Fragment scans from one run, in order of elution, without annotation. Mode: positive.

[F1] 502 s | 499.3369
104.107:17 109.070:6 120.057:6 122.066:6 133.099:6 163.861:6 184.070:18 195.102:6 225.152:7 240.186:5 243.168:6 313.259:5 398.011:5 484.315:6 497.353:5 499.336:100

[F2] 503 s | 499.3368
127.114:2 153.056:2 172.084:2 177.100:2 178.091:3 184.074:6 185.072:3 211.128:2 220.070:2 223.130:2 225.071:2 239.056:2 261.215:2 337.210:6 454.412:2 481.332:4 497.346:3 499.338:100

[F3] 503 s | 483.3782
98.983:5 124.937:14 126.019:5 147.114:4 155.012:4 165.091:12 170.977:12 183.045:9 321.271:8 322.257:4 339.285:4 437.208:11 438.216:4 454.372:7 480.315:8 481.273:5 481.359:8 483.378:100

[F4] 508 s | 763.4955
117.093:3 147.101:4 184.073:100 185.075:11 186.077:3 763.501:15

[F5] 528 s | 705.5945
133.086:3 184.074:28 363.284:100 364.289:24 365.242:4 365.300:73 366.308:20 367.295:4

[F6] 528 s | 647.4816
137.138:6 141.098:5 142.089:5 151.093:4 185.132:7 234.188:4 321.132:5 333.242:15 334.247:12 337.233:100 338.235:21 339.238:4 351.247:5 366.308:4 629.452:4 644.473:5 645.462:16 647.480:26

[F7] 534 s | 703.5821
102.069:4 137.102:5 165.098:4 177.112:4 184.073:64 185.076:11 187.114:7 197.078:5 199.109:5 228.135:5 327.229:7 363.284:100 364.288:34 365.298:15 403.245:5 575.370:4 701.466:4 701.527:5

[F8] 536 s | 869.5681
113.000:13 121.098:4 123.116:7 133.085:7 169.026:100 170.030:9 171.029:6 177.111:5 184.075:5 187.034:17 189.034:4 225.081:5 305.276:9 433.273:6 435.288:8 455.230:7 457.271:10 459.282:9

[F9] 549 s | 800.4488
101.061:5 133.091:8 177.109:5 184.074:100 185.071:7 191.128:5 203.163:7 222.145:5 223.128:5 234.082:5 235.164:8 263.170:5 290.147:6 329.199:7 365.160:5 372.080:16 421.218:6 481.282:5

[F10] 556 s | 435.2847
81.065:6 91.057:8 95.091:6 96.091:6 109.103:6 112.999:100 115.006:7 120.079:6 162.049:7 169.004:7 169.024:43 183.039:6 184.893:6 191.175:6 282.277:6 347.216:10 432.261:7

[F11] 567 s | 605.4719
134.998:2 145.086:4 177.132:2 207.095:2 238.110:2 262.244:2 265.034:2 269.016:7 269.251:2 307.224:31 308.225:11 309.231:3 321.239:35 322.238:4 447.222:3 479.249:3 481.267:3 605.473:100

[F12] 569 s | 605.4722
145.086:1 200.949:1 265.042:1 269.015:2 307.223:36 308.224:7 321.238:18 322.240:3 447.223:1 479.252:2 480.247:1 605.474:100

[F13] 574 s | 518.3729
96.054:4 97.106:5 135.003:7 176.103:4 244.988:5 249.066:11 253.153:4 281.141:7 305.128:58 306.130:10 311.144:5 361.190:100 362.196:28 363.194:4 417.255:31 418.276:6 461.282:5 473.350:6

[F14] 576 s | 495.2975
90.978:9 91.055:7 98.070:7 109.101:13 135.010:6 135.113:9 149.133:6 155.013:6 169.026:6 193.085:5 211.018:7 226.178:6 352.228:6 354.810:5 363.194:8 364.209:6 419.261:6 495.293:100

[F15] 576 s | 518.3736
135.001:17 148.098:4 191.024:4 249.067:12 250.072:5 295.156:4 300.191:5 305.128:40 306.133:18 361.145:9 361.189:100 362.127:6 362.193:41 363.194:8 417.251:56 418.254:7 419.258:5 473.314:16

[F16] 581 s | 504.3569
97.067:5 107.083:5 176.060:4 179.950:5 184.889:6 235.052:26 236.048:6 291.109:57 292.113:7 347.174:100 348.179:27 349.186:10 375.175:7 403.244:16 404.237:10 432.243:5 433.222:5 459.303:7

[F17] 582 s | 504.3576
109.096:6 184.884:12 208.065:6 209.081:6 235.048:54 236.054:7 291.113:77 292.113:9 295.192:7 347.176:100 348.175:19 349.179:6 375.166:11 377.189:9 403.237:9 431.232:6 473.248:6 489.314:6

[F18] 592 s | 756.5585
184.072:100 185.076:5 756.557:52

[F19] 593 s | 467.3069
98.985:9 104.993:98 123.042:16 135.003:60 155.010:10 177.087:8 179.066:7 179.100:7 181.083:5 183.040:10 193.079:6 223.090:7 235.131:6 237.106:6 295.148:5 407.279:10 465.250:6 467.305:100

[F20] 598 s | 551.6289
142.943:17 192.069:23 228.043:14 237.104:11 267.117:14 275.153:13 291.156:12 293.130:15 295.277:12 298.343:37 303.206:12 308.139:12 309.096:12 319.075:13 427.305:20 481.294:13 511.269:13 551.626:100

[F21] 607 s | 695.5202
123.983:57 127.015:29 158.884:29 162.984:33 163.025:44 175.030:29 175.051:38 195.008:33 196.980:34 210.973:30 250.995:31 252.983:33 320.987:30 321.079:85 397.066:100 493.012:29 625.100:50 693.156:38

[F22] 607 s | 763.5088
133.023:12 147.035:15 163.923:11 175.044:16 183.981:56 184.983:14 192.055:8 213.007:12 284.173:8 308.967:9 355.894:7 623.174:10 715.138:13 716.132:8 717.063:13 717.150:100 718.155:36 719.162:13

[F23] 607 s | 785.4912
117.035:10 121.000:8 131.040:8 133.022:16 146.909:9 147.026:7 183.982:88 195.005:10 208.039:8 222.943:9 235.041:9 310.990:9 479.002:8 489.062:9 646.102:8 717.146:100 718.150:25 719.145:12

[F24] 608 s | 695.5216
103.015:23 119.056:23 133.033:23 134.970:56 182.924:26 183.055:36 193.041:33 219.081:52 226.887:22 237.052:22 321.083:23 321.159:100 337.043:23 377.103:33 397.173:24 409.143:24 505.190:22 693.448:30

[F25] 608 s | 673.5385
87.023:13 99.060:10 107.061:15 135.087:14 147.080:15 149.095:14 161.095:10 163.104:10 187.102:10 201.115:11 209.097:12 221.094:18 229.143:16 261.113:13 275.128:12 339.183:15 357.193:100 358.192:36

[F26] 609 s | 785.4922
87.060:6 89.040:6 103.053:7 133.056:15 147.065:7 163.966:6 184.030:64 185.029:6 187.072:6 191.080:6 206.101:6 219.100:9 283.044:7 373.133:7 717.256:6 717.334:100 718.338:51 719.337:13

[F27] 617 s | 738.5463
115.077:5 135.002:6 139.060:6 147.101:6 169.082:4 184.071:10 195.122:5 209.064:4 214.132:4 226.953:4 245.149:4 270.975:9 308.196:4 321.129:5 464.296:4 469.332:4 736.558:4 738.547:100

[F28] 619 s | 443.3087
81.075:6 104.993:100 137.096:5 139.069:7 162.097:5 224.061:5 253.104:9 383.287:16 441.318:6 443.304:23

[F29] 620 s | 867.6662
104.992:4 133.083:5 175.140:4 177.091:4 257.130:3 321.040:3 390.324:4 421.242:3 443.234:3 443.307:50 444.314:9 469.326:100 470.274:5 470.327:32 471.340:5 475.281:3 595.254:4 865.621:4

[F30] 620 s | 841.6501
106.002:6 115.070:5 133.082:5 166.059:5 177.102:7 195.096:5 203.058:6 229.131:5 253.148:6 311.138:6 369.185:6 385.248:6 421.173:7 443.309:100 444.309:33 469.330:20 505.338:8 838.688:6

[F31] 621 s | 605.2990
104.994:27 123.077:3 177.128:4 202.125:4 257.229:4 269.014:4 285.134:3 293.131:4 324.173:4 361.311:4 409.302:3 410.313:4 469.325:100 470.321:20 471.330:6 603.422:7 603.462:4

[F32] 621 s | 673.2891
104.991:7 126.099:6 153.050:6 164.082:6 173.140:6 193.064:7 198.971:5 249.147:7 259.139:7 357.279:6 363.169:7 367.197:6 469.324:100 470.317:21 671.493:7 671.530:17

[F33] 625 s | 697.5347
95.084:3 135.002:4 137.057:3 164.080:3 197.085:3 209.115:4 229.158:3 236.174:3 239.125:4 264.254:3 295.154:4 323.254:7 339.158:3 381.196:3 455.350:3 583.459:4 695.536:4 697.534:100

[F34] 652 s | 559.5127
95.078:10 102.090:6 123.045:6 135.006:6 137.090:7 158.960:11 195.101:11 197.113:8 217.040:5 230.998:7 247.006:6 291.041:5 361.157:6 557.483:11 559.515:100

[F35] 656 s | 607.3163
95.064:7 104.968:20 121.034:7 142.904:11 165.038:7 207.038:8 241.091:7 247.138:8 270.907:10 277.151:6 281.221:11 293.096:6 339.043:7 412.229:9 429.221:7 471.224:100 472.229:41 604.286:7

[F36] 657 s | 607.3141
104.994:29 123.044:7 153.096:5 164.922:11 165.090:5 175.022:5 195.101:5 199.004:5 209.082:5 227.029:4 313.143:5 411.310:10 471.277:4 471.342:100 472.348:33 473.355:9 539.336:4 541.211:4

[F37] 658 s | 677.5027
104.995:18 153.096:6 193.084:10 200.951:8 205.088:6 226.947:8 235.131:7 256.199:6 284.999:6 324.172:6 335.182:6 335.225:7 435.282:13 471.347:100 472.346:34 590.471:16 659.492:6 674.497:6

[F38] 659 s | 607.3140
104.993:29 177.119:6 201.105:7 226.947:9 255.243:6 281.136:7 283.261:10 295.163:6 310.303:9 333.167:5 375.256:6 411.317:15 448.200:5 471.255:5 471.343:100 472.340:26 473.323:6 605.492:5

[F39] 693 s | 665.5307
121.069:5 194.091:4 226.951:7 237.102:6 263.156:5 277.103:6 309.174:5 311.144:8 311.289:7 323.143:6 325.236:12 347.181:6 353.258:6 354.264:5 363.168:4 377.252:5 663.332:5 665.529:100

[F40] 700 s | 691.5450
123.040:4 135.001:2 141.091:2 151.043:2 207.089:2 226.947:4 235.138:2 237.113:2 239.996:2 285.238:3 293.136:3 295.141:2 353.261:7 361.270:3 407.151:2 432.248:2 435.319:2 691.545:100

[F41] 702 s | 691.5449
115.036:5 123.035:2 146.997:2 164.919:3 193.091:2 237.108:2 297.115:2 331.143:2 351.243:2 353.262:10 354.269:4 355.175:2 356.077:2 361.265:4 378.314:2 599.496:3 689.822:2 691.544:100

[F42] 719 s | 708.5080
123.042:8 179.065:7 200.958:8 256.960:6 281.133:6 321.174:6 331.040:6 439.185:7 495.259:52 496.274:17 551.327:95 552.328:29 607.386:100 608.406:16 609.390:10 663.452:88 664.449:42 665.456:17

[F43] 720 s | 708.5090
137.057:6 249.142:4 439.187:4 495.193:4 495.260:58 496.261:16 497.269:5 551.326:98 552.275:4 552.330:39 553.332:7 607.389:100 608.393:50 609.391:11 663.454:68 664.452:41 665.462:5 708.510:5

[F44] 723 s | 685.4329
609.391:1 685.431:100

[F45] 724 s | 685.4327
685.431:100

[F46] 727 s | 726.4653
685.432:100 686.435:45 687.442:10

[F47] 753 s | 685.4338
179.074:6 179.091:8 183.128:6 226.952:8 233.046:7 271.980:7 293.170:6 319.216:6 342.997:6 347.135:6 376.253:7 382.181:7 403.216:6 439.147:6 480.249:7 485.126:6 615.515:11 685.429:100

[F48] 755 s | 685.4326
107.014:4 139.036:5 163.073:5 164.125:5 179.069:6 189.055:5 197.078:8 225.104:6 235.121:6 259.092:4 295.153:5 311.141:5 314.002:5 322.124:5 397.175:5 552.325:6 615.488:13 685.431:100

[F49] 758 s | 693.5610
135.003:4 158.955:2 165.048:2 176.041:2 196.138:2 226.953:4 231.033:2 353.174:2 353.263:14 354.250:2 357.158:2 363.287:6 418.932:3 430.160:3 602.524:3 626.408:2 629.332:2 693.559:100

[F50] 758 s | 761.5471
176.066:8 184.073:13 211.083:6 267.144:9 267.982:5 271.107:5 279.152:6 317.179:5 409.213:5 420.323:6 459.169:7 509.218:5 604.495:8 669.257:5 693.561:100 694.564:70 695.564:19 696.559:7

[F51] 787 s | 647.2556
123.049:6 142.938:31 143.938:6 164.919:100 166.916:8 177.091:6 206.115:6 216.917:5 232.905:23 251.131:6 266.136:7 267.124:6 301.018:9 343.223:5 351.234:5 463.021:5 465.091:5 548.313:6

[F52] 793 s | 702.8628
158.964:22 171.893:3 184.069:13 196.993:3 226.949:100 227.932:6 227.961:4 291.908:4 294.943:4 362.925:22 364.928:5 430.906:6 495.272:3 497.270:6

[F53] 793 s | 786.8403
146.984:7 163.998:9 184.073:100 185.076:20 200.949:29 226.948:20 232.907:18 242.942:17 269.014:7 310.926:62 336.919:7 378.877:9 378.913:58 446.900:12 514.889:13 582.875:7 646.479:8 653.324:9

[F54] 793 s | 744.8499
105.068:6 142.945:5 158.962:10 164.920:5 184.071:24 198.979:6 200.950:100 226.950:37 268.934:9 270.982:5 336.924:75 337.926:9 404.912:27 448.243:6 472.903:13 609.303:8 650.863:7 653.358:5

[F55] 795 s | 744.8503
158.960:9 184.074:9 200.952:100 201.945:4 226.953:28 268.938:4 270.979:4 336.924:60 337.924:5 378.912:5 404.911:15 446.905:4 472.898:18 540.885:3 541.277:3 609.320:4

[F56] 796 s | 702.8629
90.978:5 158.965:21 200.953:4 226.951:100 362.928:18 430.915:10

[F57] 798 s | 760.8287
145.998:6 146.978:8 158.958:10 178.114:8 184.072:100 200.944:8 216.897:11 216.920:13 226.951:44 227.952:6 291.910:7 336.925:10 352.889:8 420.872:6 420.904:9 430.921:6 432.843:6 488.855:12

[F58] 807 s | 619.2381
148.004:62 289.939:17 331.953:33 345.143:16 395.239:23 396.254:21 396.942:15 413.967:14 475.988:22 477.993:14 484.244:27 486.261:19 502.258:50 518.257:17 520.266:44 536.284:16 538.250:17 540.002:100

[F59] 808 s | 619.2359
82.065:18 148.006:63 150.002:37 205.101:16 295.854:17 331.951:34 337.234:16 395.256:67 466.264:16 484.247:66 485.251:33 502.258:18 520.264:82 521.269:26 526.719:16 536.260:21 540.005:100 558.018:29

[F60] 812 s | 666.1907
248.921:4 253.207:4 300.944:4 337.273:7 515.159:6 533.186:9 535.201:4 541.013:4 542.251:4 549.181:12 551.194:16 552.158:4 552.211:9 553.180:5 569.974:4 622.028:100 623.030:12 624.029:5

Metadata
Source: Mus musculus
Acquired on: maXis 4G
Study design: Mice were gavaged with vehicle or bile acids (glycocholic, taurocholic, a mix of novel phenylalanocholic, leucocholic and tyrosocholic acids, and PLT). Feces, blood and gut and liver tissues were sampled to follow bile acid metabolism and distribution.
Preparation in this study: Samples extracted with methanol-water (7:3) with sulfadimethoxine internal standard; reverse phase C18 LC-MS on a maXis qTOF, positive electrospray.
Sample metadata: material: caecum; extract: methanol-water (7:3); treatment: vehicle
Title: Bile acids gavage experiment
